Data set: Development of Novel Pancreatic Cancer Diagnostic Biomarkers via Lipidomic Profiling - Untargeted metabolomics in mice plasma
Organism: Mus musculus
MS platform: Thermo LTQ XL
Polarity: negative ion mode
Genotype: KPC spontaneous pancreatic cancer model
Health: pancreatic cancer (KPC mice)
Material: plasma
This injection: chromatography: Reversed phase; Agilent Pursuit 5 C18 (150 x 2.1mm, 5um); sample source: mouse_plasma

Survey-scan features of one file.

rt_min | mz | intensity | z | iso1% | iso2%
5.50 | 503.3 | 8.0e5 | - | - | -
5.50 | 877.5 | 6.7e5 | 1 | 60 | -
5.50 | 368.3 | 4.4e5 | - | - | -
5.50 | 77.2 | 2.0e5 | - | - | -
5.51 | 455.3 | 1.4e6 | 1 | 21 | -
5.51 | 146.0 | 2.6e5 | - | - | -
5.51 | 419.3 | 1.0e7 | 1 | 27 | 5
5.51 | 439.3 | 1.7e6 | 1 | 27 | -
5.51 | 403.3 | 1.0e6 | 1 | 29 | -
5.51 | 441.3 | 5.9e5 | - | - | -
5.51 | 337.3 | 5.6e5 | - | - | -
5.51 | 457.3 | 5.1e5 | - | - | -
5.54 | 487.3 | 2.8e5 | - | - | -
5.55 | 352.3 | 3.1e5 | - | - | -
5.55 | 579.4 | 2.8e5 | - | - | -
5.60 | 449.3 | 4.2e5 | 1 | 30 | -
5.64 | 397.4 | 1.3e5 | - | - | -
5.65 | 445.3 | 5.6e6 | 1 | 28 | 4
5.65 | 481.3 | 5.2e5 | 1 | 29 | -
5.65 | 483.3 | 1.8e5 | - | - | -
5.65 | 369.3 | 1.3e5 | - | - | -
5.66 | 383.4 | 1.5e5 | - | - | -
5.66 | 411.4 | 1.1e5 | - | - | -
5.66 | 425.4 | 9.3e4 | - | - | -
5.67 | 433.3 | 3.8e5 | - | - | -
5.67 | 115.4 | 1.4e5 | - | - | -
5.68 | 402.3 | 1.6e5 | - | - | -
5.69 | 433.3 | 5.4e5 | 1 | 25 | -
5.70 | 469.3 | 1.3e5 | - | - | -
5.71 | 885.5 | 1.6e5 | - | - | -
5.77 | 352.3 | 1.6e6 | 1 | 21 | -
5.77 | 487.3 | 9.0e5 | 1 | 28 | -
5.77 | 355.3 | 7.3e4 | - | - | -
5.79 | 77.2 | 7.4e4 | - | - | -
5.79 | 77.2 | 6.8e4 | - | - | -
5.80 | 115.3 | 1.0e5 | - | - | -
5.81 | 338.3 | 2.3e6 | 1 | 24 | -
5.81 | 473.3 | 1.5e6 | 1 | 28 | -
5.81 | 531.4 | 1.5e5 | - | - | -
5.81 | 396.3 | 1.2e5 | - | - | -
5.81 | 433.3 | 8.5e4 | - | - | -
5.84 | 324.3 | 1.2e5 | - | - | -
5.86 | 215.0 | 1.1e5 | - | - | -
5.86 | 250.1 | 5.6e4 | - | - | -
5.86 | 369.3 | 5.7e4 | - | - | -
5.87 | 439.4 | 6.7e4 | - | - | -
5.87 | 327.3 | 6.6e4 | - | - | -
5.87 | 285.2 | 6.1e4 | - | - | -
5.87 | 271.2 | 4.8e4 | - | - | -
5.93 | 115.4 | 6.1e4 | - | - | -
5.94 | 398.3 | 2.5e5 | - | - | -
5.94 | 229.2 | 5.2e4 | - | - | -
5.94 | 719.6 | 2.2e5 | 1 | 45 | 27
5.94 | 729.6 | 2.1e5 | 1 | 47 | -
5.94 | 113.0 | 1.6e5 | - | - | -
5.94 | 533.3 | 1.3e5 | - | - | -
5.94 | 169.0 | 1.2e5 | - | - | -
5.94 | 778.6 | 1.1e5 | - | - | -
5.94 | 115.3 | 1.1e5 | - | - | -
5.94 | 139.0 | 5.2e4 | - | - | -
5.97 | 249.0 | 5.4e4 | - | - | -
5.99 | 699.6 | 8.8e4 | - | - | -
5.99 | 709.6 | 6.7e4 | - | - | -
5.99 | 285.2 | 4.8e4 | - | - | -
5.99 | 439.4 | 4.7e4 | - | - | -
6.04 | 501.3 | 2.4e5 | 1 | 32 | -
6.04 | 366.3 | 3.2e5 | 1 | 23 | -
6.06 | 414.3 | 2.9e5 | 1 | 26 | -
6.06 | 370.3 | 9.6e4 | - | - | -
6.07 | 467.3 | 2.4e5 | 1 | 31 | -
6.07 | 653.6 | 2.1e5 | 1 | 48 | -
6.08 | 643.6 | 1.9e5 | 1 | 42 | 26
6.12 | 332.3 | 9.2e4 | - | - | -
6.15 | 533.3 | 2.2e5 | 1 | 32 | -
6.15 | 447.3 | 7.6e4 | - | - | -
6.16 | 515.4 | 4.9e5 | 1 | 34 | -
6.16 | 398.3 | 4.2e5 | 1 | 22 | -
6.17 | 380.4 | 7.4e5 | 1 | 26 | -
6.18 | 414.3 | 2.7e5 | 1 | 28 | -
6.18 | 549.3 | 1.7e5 | 1 | 35 | -
6.18 | 745.5 | 8.9e4 | - | - | -
6.19 | 370.3 | 1.0e5 | - | - | -
6.24 | 173.0 | 2.1e5 | - | - | -
6.24 | 115.3 | 5.3e4 | - | - | -
6.25 | 229.2 | 3.9e4 | - | - | -
6.27 | 366.3 | 2.8e5 | 1 | 25 | -
6.27 | 501.3 | 2.4e5 | 1 | 30 | -
6.30 | 257.2 | 3.9e4 | - | - | -
6.31 | 473.4 | 6.7e4 | - | - | -
6.32 | 411.4 | 4.2e4 | - | - | -
6.32 | 760.6 | 4.1e4 | - | - | -
6.32 | 285.2 | 3.5e4 | - | - | -
6.34 | 397.4 | 3.3e4 | - | - | -
6.34 | 271.2 | 3.3e4 | - | - | -
6.34 | 201.1 | 3.1e4 | - | - | -
6.37 | 824.5 | 3.9e4 | - | - | -
6.37 | 425.4 | 3.0e4 | - | - | -
6.42 | 77.2 | 3.5e4 | - | - | -
6.42 | 93.4 | 3.4e4 | - | - | -
6.44 | 336.4 | 4.7e4 | - | - | -
